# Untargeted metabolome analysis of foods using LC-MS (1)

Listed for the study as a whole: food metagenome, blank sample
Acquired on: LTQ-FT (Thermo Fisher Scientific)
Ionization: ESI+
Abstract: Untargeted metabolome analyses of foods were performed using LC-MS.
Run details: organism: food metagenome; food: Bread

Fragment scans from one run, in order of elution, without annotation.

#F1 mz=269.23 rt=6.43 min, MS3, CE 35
#Peak m/z	norm. int.
213.1432	100
211.9894	33
253.1242	3

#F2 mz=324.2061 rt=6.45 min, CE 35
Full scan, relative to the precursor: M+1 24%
#Peak m/z	norm. int.
268.0939	100
184.1488	3
212.0667	2

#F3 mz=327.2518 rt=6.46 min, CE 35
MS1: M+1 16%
#Peak m/z	norm. int.
126.8641	100
250.9359	88
308.9533	36
138.8633	24
215.0680	18
201.9001	18
286.1558	14
229.0286	11
300.9728	9
132.9659	6
213.0399	5
174.9998	4
283.2314	4
232.9468	3
279.7836	3

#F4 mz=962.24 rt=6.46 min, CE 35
#Peak m/z	norm. int.
926.2963	100
902.0982	23
554.0695	17
788.7202	16
283.0107	15
681.6183	12

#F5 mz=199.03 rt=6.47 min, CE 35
#Peak m/z	norm. int.
180.9919	100
158.0063	61
78.9414	28
171.2128	27
94.9966	25
123.1286	22
111.0733	22
96.8571	20
153.0640	17
113.9900	17
86.0459	13
111.8899	13
162.9812	13
96.0039	12
181.8802	9
180.0259	8
100.9014	7
125.1425	5
128.1515	5
138.8467	5
86.9969	5
68.8849	5
129.0389	5
73.9100	5
150.8770	4
81.8907	3
136.0395	3
122.1320	2

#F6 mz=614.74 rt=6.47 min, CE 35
#Peak m/z	norm. int.
518.4112	100
591.8441	73
475.4998	66
237.0141	37
465.3260	28
369.3086	27
596.8448	27
595.7179	21
589.8342	21
578.8791	19

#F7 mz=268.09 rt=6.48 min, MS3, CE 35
#Peak m/z	norm. int.
212.0443	100
252.1059	5

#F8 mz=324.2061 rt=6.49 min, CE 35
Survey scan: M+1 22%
#Peak m/z	norm. int.
268.2364	100
212.1307	3

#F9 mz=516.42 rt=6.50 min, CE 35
#Peak m/z	norm. int.
355.1754	100
411.3328	87
491.0099	30
511.7325	22
324.2270	20
497.9480	11
299.3636	9

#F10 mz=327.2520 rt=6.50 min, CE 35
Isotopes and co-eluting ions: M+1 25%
#Peak m/z	norm. int.
250.9418	100
126.9325	55
317.7867	44
283.0822	38
290.9258	20
152.9032	19
285.9576	15
173.1512	11
308.2902	9
152.1443	8
132.9238	5

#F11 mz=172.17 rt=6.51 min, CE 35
#Peak m/z	norm. int.
130.8248	100
153.9657	33
126.1316	19
155.0992	10
129.9425	9
112.8422	6
112.0837	6
129.0265	3
158.1569	2

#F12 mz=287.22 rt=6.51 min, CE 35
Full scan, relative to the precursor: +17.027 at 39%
#Peak m/z	norm. int.
269.1319	100
224.9947	91
245.8333	69
110.9575	41
199.0495	34
270.0451	27
174.8099	25
231.2310	22
176.1481	13
145.0710	12
202.0752	10
213.2355	9
187.9047	9
229.2014	7
189.0223	6
217.1828	5

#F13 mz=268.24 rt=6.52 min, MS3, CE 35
#Peak m/z	norm. int.
212.0510	100
252.1911	6

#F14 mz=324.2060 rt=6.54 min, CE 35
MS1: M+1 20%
#Peak m/z	norm. int.
268.2346	100
212.1734	3

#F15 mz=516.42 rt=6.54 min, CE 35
#Peak m/z	norm. int.
355.4092	100
243.2038	32
497.8369	30
411.1230	22
327.2377	18
383.1497	15
299.3316	13
487.8992	12

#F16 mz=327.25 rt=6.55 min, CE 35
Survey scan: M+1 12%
#Peak m/z	norm. int.
232.9611	100
126.9365	73
250.8635	72
229.0667	36
239.0807	26
155.0916	21
281.0791	18
230.1399	12
183.0699	11
174.9323	8
100.1023	6
228.2104	6

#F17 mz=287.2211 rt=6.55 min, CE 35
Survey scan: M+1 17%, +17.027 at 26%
#Peak m/z	norm. int.
269.1054	100
245.9083	37
199.0006	27
222.1250	18
227.2426	12
270.7038	12
230.8858	10
187.0463	9
163.1478	8
162.0942	7
174.8480	6
117.0696	5
259.8965	4
254.9402	4
158.8705	3
175.8948	2

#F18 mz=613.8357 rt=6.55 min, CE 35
#Peak m/z	norm. int.
419.2236	100
541.6515	65
528.3217	60
269.5145	55

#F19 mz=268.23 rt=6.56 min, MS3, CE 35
#Peak m/z	norm. int.
212.1311	100
252.1055	6

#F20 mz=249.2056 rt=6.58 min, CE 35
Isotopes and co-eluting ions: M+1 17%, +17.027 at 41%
#Peak m/z	norm. int.
172.9418	100
231.1263	19
132.8421	5
158.8829	4
175.2206	4
203.1331	3
207.0869	3

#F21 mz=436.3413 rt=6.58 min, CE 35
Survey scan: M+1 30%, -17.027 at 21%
#Peak m/z	norm. int.
391.0956	100
395.2653	8
405.9768	3

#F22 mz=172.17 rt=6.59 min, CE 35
#Peak m/z	norm. int.
130.8715	100
153.9608	34
126.1077	19
101.9231	4
88.0011	4
115.8922	4
112.9143	3
86.0570	2

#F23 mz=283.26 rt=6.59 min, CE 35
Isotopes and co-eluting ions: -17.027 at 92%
#Peak m/z	norm. int.
265.2518	100
241.8424	30
247.1406	22
148.8078	7
121.0480	6
122.9548	5
176.9717	4
262.8456	3
163.1796	3
199.2097	3
195.0771	3
239.2744	3
164.9908	2
126.8908	2

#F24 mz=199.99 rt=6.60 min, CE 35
#Peak m/z	norm. int.
158.8056	100
182.1556	20
171.9961	5
126.1012	3
163.8447	3
96.9548	2
154.1775	2
181.1398	2

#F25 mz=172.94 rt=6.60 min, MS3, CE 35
#Peak m/z	norm. int.
116.8128	100
115.0959	51
58.6876	21

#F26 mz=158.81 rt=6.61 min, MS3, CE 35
#Peak m/z	norm. int.
96.9014	100
114.9479	22
116.8309	5
131.1763	3

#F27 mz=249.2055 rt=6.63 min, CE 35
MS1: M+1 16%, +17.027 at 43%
#Peak m/z	norm. int.
172.9406	100
231.0872	14
116.9293	12
174.9388	6
100.9743	5
221.0793	4
158.9408	4
193.0775	3

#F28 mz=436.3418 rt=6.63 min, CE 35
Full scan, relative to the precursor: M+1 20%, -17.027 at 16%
#Peak m/z	norm. int.
391.0426	100
418.0821	7
279.0790	3

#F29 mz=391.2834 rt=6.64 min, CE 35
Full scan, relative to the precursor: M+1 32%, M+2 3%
#Peak m/z	norm. int.
279.9053	100
148.9734	94
278.9461	39
150.0722	38
261.2340	37
374.3739	37
369.0247	14
324.7454	13
261.9769	10
360.2879	7
175.1010	5
347.3979	3
144.8847	3

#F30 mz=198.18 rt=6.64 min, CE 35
#Peak m/z	norm. int.
180.0868	100
96.9269	91
82.9814	87
157.0009	83
121.0575	62
110.8791	59
127.9940	44
69.0403	39
94.9843	38
177.1809	35
181.1016	35
81.0698	34
106.9943	32
93.0767	31
79.0293	27
170.0133	25
113.9792	20
162.9962	18
162.0349	12
152.9901	8
142.0504	8
123.0304	7
168.0373	7
152.1615	7
126.0242	6
86.0846	6
98.9626	6
108.9538	5
